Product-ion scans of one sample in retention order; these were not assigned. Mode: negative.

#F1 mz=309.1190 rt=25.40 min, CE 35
291.181; 18 | 280.891; 5 | 265.108; 6 | 263.013; 5 | 249.035; 8 | 217.075; 4 | 189.183; 6 | 179.028; 5 | 160.962; 12 | 147.086; 100 | 143.002; 6 | 129.093; 32 | 118.906; 12 | 113.003; 8 | 100.998; 21

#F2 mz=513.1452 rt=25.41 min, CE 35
471.206; 8 | 453.240; 100 | 435.217; 15 | 381.151; 16 | 321.064; 8

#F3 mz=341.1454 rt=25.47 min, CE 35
323.151; 5 | 295.111; 100 | 178.935; 5

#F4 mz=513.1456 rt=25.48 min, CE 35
479.085; 4 | 471.120; 10 | 453.182; 100 | 435.164; 19 | 381.162; 19 | 321.224; 18 | 249.096; 4

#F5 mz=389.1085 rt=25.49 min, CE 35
370.921; 34 | 347.213; 18 | 346.193; 13 | 344.943; 42 | 343.165; 53 | 335.893; 16 | 313.207; 39 | 311.284; 10 | 296.191; 7 | 291.054; 9 | 279.066; 15 | 272.842; 39 | 269.158; 7 | 259.718; 13 | 259.067; 11 | 257.266; 8 | 243.299; 12 | 227.112; 84 | 208.946; 100 | 182.790; 20 | 178.996; 18 | 167.926; 10 | 160.939; 12 | 154.955; 9 | 143.104; 74 | 130.901; 34 | 118.907; 81 | 112.981; 44

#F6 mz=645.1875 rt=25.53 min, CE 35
603.297; 10 | 585.219; 100 | 567.091; 24 | 513.239; 34 | 453.205; 13 | 435.180; 4 | 381.085; 5

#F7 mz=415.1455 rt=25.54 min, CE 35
369.170; 100

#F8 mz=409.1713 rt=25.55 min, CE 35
363.145; 100 | 178.913; 7

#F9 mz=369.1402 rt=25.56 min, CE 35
323.103; 6 | 293.130; 6 | 237.141; 100 | 233.153; 6 | 161.000; 14

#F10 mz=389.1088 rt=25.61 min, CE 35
370.936; 47 | 357.211; 7 | 344.949; 27 | 343.059; 27 | 342.042; 14 | 328.945; 8 | 313.181; 7 | 311.032; 5 | 273.190; 12 | 272.318; 5 | 267.960; 8 | 258.869; 10 | 227.029; 100 | 224.971; 8 | 215.765; 6 | 209.049; 19 | 207.976; 12 | 183.172; 11 | 181.081; 6 | 165.061; 6 | 160.872; 9 | 153.170; 7 | 149.001; 8 | 143.169; 17 | 130.996; 16 | 125.139; 9 | 118.972; 46 | 112.872; 39

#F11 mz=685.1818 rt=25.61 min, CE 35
668.142; 89 | 667.111; 100 | 626.216; 21 | 625.139; 29 | 582.255; 11 | 581.145; 22 | 540.198; 5 | 539.301; 7 | 522.120; 19 | 521.134; 24 | 363.036; 8 | 345.105; 12 | 321.014; 11 | 302.980; 7

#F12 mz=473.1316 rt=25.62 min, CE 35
455.072; 100 | 437.194; 6 | 427.168; 6 | 375.192; 4 | 279.180; 21 | 156.935; 4

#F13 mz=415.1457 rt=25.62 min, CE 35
369.214; 100

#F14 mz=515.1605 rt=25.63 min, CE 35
497.133; 6 | 483.261; 20 | 473.218; 100 | 469.002; 5 | 455.120; 89 | 441.058; 5 | 399.121; 18 | 397.327; 13 | 379.136; 5 | 283.066; 7 | 265.083; 19

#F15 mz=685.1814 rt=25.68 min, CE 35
667.190; 100 | 625.172; 19 | 581.184; 21 | 539.083; 7 | 521.129; 25 | 363.106; 4 | 344.994; 6 | 321.052; 6 | 303.076; 7

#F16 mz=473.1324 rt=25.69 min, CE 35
455.201; 100 | 437.140; 8 | 375.192; 6 | 279.129; 27 | 157.034; 6

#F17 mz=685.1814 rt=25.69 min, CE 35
668.090; 53 | 667.076; 100 | 626.129; 7 | 625.154; 12 | 582.218; 8 | 581.173; 20 | 539.094; 10 | 522.210; 9 | 521.156; 24 | 362.992; 6 | 345.009; 9 | 321.061; 9 | 303.069; 7

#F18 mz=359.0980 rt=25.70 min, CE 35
341.095; 10 | 315.261; 7 | 313.177; 6 | 312.149; 6 | 228.063; 4 | 197.130; 100 | 179.098; 31 | 136.934; 5 | 131.056; 5 | 118.901; 26 | 112.995; 7

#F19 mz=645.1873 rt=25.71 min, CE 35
604.306; 7 | 603.174; 5 | 586.265; 100 | 585.173; 38 | 568.215; 26 | 567.088; 8 | 514.258; 32 | 513.159; 24 | 454.285; 11 | 453.203; 11

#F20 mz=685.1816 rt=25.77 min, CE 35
667.107; 100 | 625.226; 14 | 581.135; 19 | 539.189; 10 | 521.101; 26 | 363.095; 4 | 345.150; 7 | 321.127; 7 | 303.078; 6

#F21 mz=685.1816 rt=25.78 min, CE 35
668.201; 62 | 667.158; 100 | 626.296; 5 | 625.297; 15 | 582.314; 11 | 581.195; 18 | 540.219; 4 | 539.045; 8 | 522.217; 13 | 521.081; 21 | 363.086; 5 | 345.112; 8 | 321.022; 10 | 302.981; 7

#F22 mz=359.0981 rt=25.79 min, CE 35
315.118; 15 | 313.260; 6 | 312.197; 7 | 197.058; 100 | 179.089; 27 | 135.076; 9 | 118.980; 26 | 113.020; 22

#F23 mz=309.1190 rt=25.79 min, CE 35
291.186; 10 | 263.149; 7 | 249.188; 6 | 189.055; 4 | 161.073; 4 | 147.003; 100 | 129.122; 31 | 119.027; 8 | 113.014; 7 | 100.984; 14

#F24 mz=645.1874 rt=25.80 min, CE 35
604.246; 11 | 586.159; 100 | 585.226; 59 | 568.282; 28 | 567.271; 20 | 514.253; 36 | 513.092; 33 | 454.172; 14 | 453.068; 14 | 381.187; 5

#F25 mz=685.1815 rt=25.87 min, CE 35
667.101; 100 | 625.224; 13 | 581.238; 17 | 539.153; 7 | 521.093; 19 | 321.078; 5 | 303.037; 5

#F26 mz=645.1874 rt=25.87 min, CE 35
603.217; 8 | 585.168; 100 | 567.216; 31 | 513.171; 32 | 453.198; 10

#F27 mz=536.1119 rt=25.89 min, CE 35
518.125; 85 | 502.237; 47 | 500.169; 5 | 484.235; 21 | 470.281; 100 | 461.174; 7 | 458.188; 7 | 452.227; 34 | 440.183; 5 | 435.173; 7 | 434.262; 6 | 433.135; 4 | 426.140; 8 | 407.150; 22 | 395.284; 6 | 383.133; 14 | 373.170; 29 | 355.088; 5 | 341.119; 25 | 323.114; 11 | 320.077; 4 | 272.227; 5 | 254.059; 16 | 197.023; 4

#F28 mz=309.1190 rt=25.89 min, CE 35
291.086; 9 | 263.155; 8 | 189.050; 4 | 178.951; 5 | 161.037; 5 | 147.090; 100 | 143.045; 5 | 129.049; 32 | 118.989; 8 | 113.057; 9 | 101.013; 17

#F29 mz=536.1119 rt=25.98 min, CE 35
518.132; 86 | 502.159; 54 | 500.107; 6 | 484.138; 27 | 470.169; 100 | 461.083; 9 | 458.290; 8 | 452.261; 35 | 440.184; 6 | 435.203; 8 | 433.036; 6 | 426.304; 7 | 408.230; 5 | 407.087; 26 | 401.192; 4 | 395.205; 6 | 383.289; 14 | 373.208; 32 | 357.207; 4 | 341.220; 28 | 323.153; 12 | 320.129; 5 | 288.125; 4 | 272.213; 8 | 254.129; 18 | 197.054; 6

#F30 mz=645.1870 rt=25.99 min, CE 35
603.268; 8 | 585.113; 100 | 567.198; 32 | 513.289; 36 | 453.250; 14 | 435.118; 4

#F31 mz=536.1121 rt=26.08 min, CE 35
518.080; 86 | 502.276; 54 | 500.172; 6 | 484.116; 25 | 470.189; 100 | 461.117; 6 | 458.243; 5 | 452.100; 38 | 440.269; 6 | 435.294; 7 | 434.191; 5 | 433.150; 5 | 426.245; 8 | 407.109; 28 | 401.114; 4 | 395.155; 8 | 383.178; 17 | 373.172; 33 | 357.254; 5 | 341.149; 28 | 323.166; 14 | 320.065; 6 | 272.173; 5 | 254.154; 18 | 197.064; 6

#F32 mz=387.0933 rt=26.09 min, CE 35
341.164; 6 | 327.124; 7 | 267.112; 35 | 225.077; 100 | 196.971; 35 | 153.036; 81 | 137.954; 12 | 123.035; 7

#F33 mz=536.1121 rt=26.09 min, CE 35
519.145; 17 | 518.120; 90 | 503.161; 13 | 502.152; 57 | 500.104; 5 | 485.186; 5 | 484.144; 22 | 471.254; 23 | 470.221; 100 | 461.172; 8 | 458.261; 7 | 453.233; 8 | 452.167; 34 | 435.184; 11 | 433.149; 6 | 426.158; 7 | 408.172; 8 | 407.105; 30 | 383.248; 14 | 374.188; 6 | 373.174; 35 | 342.225; 6 | 341.162; 26 | 323.282; 12 | 320.097; 7 | 272.185; 6 | 254.192; 14 | 197.167; 6

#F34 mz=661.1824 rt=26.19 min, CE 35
643.151; 28 | 629.146; 100 | 619.261; 13 | 601.347; 11 | 585.237; 41 | 567.214; 12 | 513.242; 19 | 495.089; 5 | 471.175; 66 | 453.225; 8 | 435.213; 5 | 411.210; 6

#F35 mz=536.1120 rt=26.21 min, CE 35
519.129; 69 | 518.122; 83 | 503.193; 45 | 502.140; 54 | 485.217; 20 | 484.160; 17 | 471.198; 80 | 470.218; 100 | 462.082; 6 | 461.071; 9 | 453.285; 30 | 452.143; 38 | 435.204; 13 | 434.189; 7 | 408.220; 21 | 407.169; 29 | 384.151; 12 | 383.202; 14 | 374.177; 22 | 373.148; 34 | 342.211; 17 | 341.117; 31 | 324.201; 7 | 323.142; 11 | 319.976; 7 | 272.128; 7 | 255.211; 7 | 254.131; 22

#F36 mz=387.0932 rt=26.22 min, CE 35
369.157; 4 | 341.155; 8 | 340.078; 10 | 327.147; 5 | 266.996; 36 | 224.958; 100 | 197.062; 36 | 153.080; 79 | 137.972; 13 | 123.082; 8

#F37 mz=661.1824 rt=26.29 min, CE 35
643.155; 24 | 629.135; 100 | 619.226; 11 | 601.255; 13 | 585.307; 41 | 567.230; 13 | 513.119; 18 | 495.155; 5 | 471.197; 67 | 453.232; 6

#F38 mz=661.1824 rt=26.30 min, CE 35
644.121; 15 | 643.234; 27 | 630.219; 49 | 629.250; 100 | 620.196; 7 | 619.247; 10 | 602.326; 6 | 601.190; 11 | 586.247; 22 | 585.203; 41 | 568.177; 8 | 567.182; 11 | 514.228; 6 | 513.269; 19 | 495.206; 5 | 472.318; 22 | 471.296; 74 | 453.247; 10 | 411.256; 5

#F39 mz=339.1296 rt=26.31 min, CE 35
293.100; 4 | 207.064; 100 | 161.049; 8

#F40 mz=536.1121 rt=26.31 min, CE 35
519.081; 58 | 518.108; 87 | 503.233; 37 | 502.136; 53 | 485.198; 16 | 484.129; 19 | 471.293; 65 | 470.206; 100 | 458.246; 8 | 453.210; 26 | 452.096; 32 | 436.206; 7 | 435.191; 11 | 434.254; 8 | 408.175; 17 | 407.100; 34 | 395.207; 6 | 384.173; 7 | 383.297; 13 | 374.262; 21 | 373.137; 32 | 342.190; 16 | 341.166; 31 | 323.101; 11 | 272.177; 7 | 255.112; 6 | 254.105; 18 | 197.025; 8

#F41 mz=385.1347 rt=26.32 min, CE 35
339.220; 100 | 223.043; 18

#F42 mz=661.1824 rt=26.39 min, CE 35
643.202; 28 | 629.136; 100 | 619.204; 10 | 601.181; 12 | 585.128; 43 | 567.278; 11 | 513.203; 21 | 495.334; 6 | 471.241; 72 | 453.245; 8

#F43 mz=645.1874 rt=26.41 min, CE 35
603.244; 7 | 585.186; 100 | 567.242; 30 | 513.201; 36 | 453.313; 13 | 381.055; 4

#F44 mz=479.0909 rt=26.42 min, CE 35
461.210; 21 | 445.145; 5 | 435.174; 100 | 417.109; 6 | 413.208; 73 | 401.128; 27 | 395.182; 8 | 369.234; 63 | 357.298; 26 | 351.213; 5 | 350.085; 10 | 325.206; 5 | 323.155; 6 | 284.149; 11 | 240.112; 4 | 231.085; 4 | 196.988; 13

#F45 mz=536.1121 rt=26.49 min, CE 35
518.194; 87 | 502.138; 53 | 500.145; 5 | 484.090; 23 | 470.258; 100 | 461.167; 6 | 458.180; 8 | 452.254; 34 | 440.242; 5 | 435.161; 9 | 433.166; 5 | 426.222; 7 | 407.176; 28 | 395.294; 6 | 383.214; 16 | 373.219; 36 | 341.107; 31 | 323.196; 13 | 320.030; 6 | 272.241; 5 | 254.180; 15 | 197.183; 5

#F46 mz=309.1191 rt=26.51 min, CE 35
291.115; 48 | 281.173; 4 | 263.083; 35 | 189.036; 5 | 178.886; 9 | 161.050; 9 | 146.972; 100 | 142.949; 13 | 129.046; 47 | 118.905; 12 | 113.029; 13 | 100.973; 19

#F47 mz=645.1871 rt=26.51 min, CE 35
603.258; 9 | 585.144; 100 | 567.174; 31 | 513.220; 37 | 453.157; 13 | 435.140; 4 | 381.136; 4

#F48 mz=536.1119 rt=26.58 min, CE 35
518.189; 94 | 502.190; 50 | 500.119; 4 | 484.230; 24 | 470.181; 100 | 461.117; 8 | 458.227; 7 | 452.183; 38 | 440.286; 5 | 435.199; 8 | 433.364; 5 | 426.174; 7 | 407.012; 25 | 401.192; 4 | 395.244; 7 | 383.065; 18 | 373.190; 32 | 357.198; 5 | 341.141; 27 | 323.167; 14 | 320.126; 6 | 272.152; 6 | 254.056; 19 | 197.117; 7

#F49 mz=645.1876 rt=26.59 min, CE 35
603.215; 10 | 585.280; 100 | 567.195; 33 | 513.174; 40 | 453.220; 11 | 435.256; 5

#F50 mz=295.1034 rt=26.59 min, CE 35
276.968; 5 | 249.021; 100 | 237.020; 8 | 181.127; 49 | 179.023; 16 | 161.001; 18 | 148.922; 5 | 143.037; 27 | 133.071; 16 | 130.850; 16 | 118.893; 45 | 113.036; 48 | 101.000; 31 | 89.007; 30 | 86.887; 6

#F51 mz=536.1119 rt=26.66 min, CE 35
518.119; 85 | 502.176; 57 | 500.190; 5 | 484.235; 24 | 470.277; 100 | 461.146; 7 | 458.231; 8 | 452.129; 39 | 440.158; 6 | 435.273; 8 | 434.375; 5 | 433.265; 4 | 426.215; 8 | 408.178; 5 | 407.107; 26 | 406.450; 4 | 395.275; 7 | 383.236; 15 | 373.136; 39 | 341.202; 30 | 323.169; 16 | 320.052; 6 | 272.233; 5 | 254.066; 16 | 197.084; 6

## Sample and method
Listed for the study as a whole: Petroselinum crispum, blank sample
Acquired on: LTQ-FT (Thermo Fisher Scientific)
Sample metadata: cultivar: Paramount; tissue: shoot; organism: Petroselinum crispum; treatment: greenhouse grown
Title: LC-MS analysis of parsley
Repository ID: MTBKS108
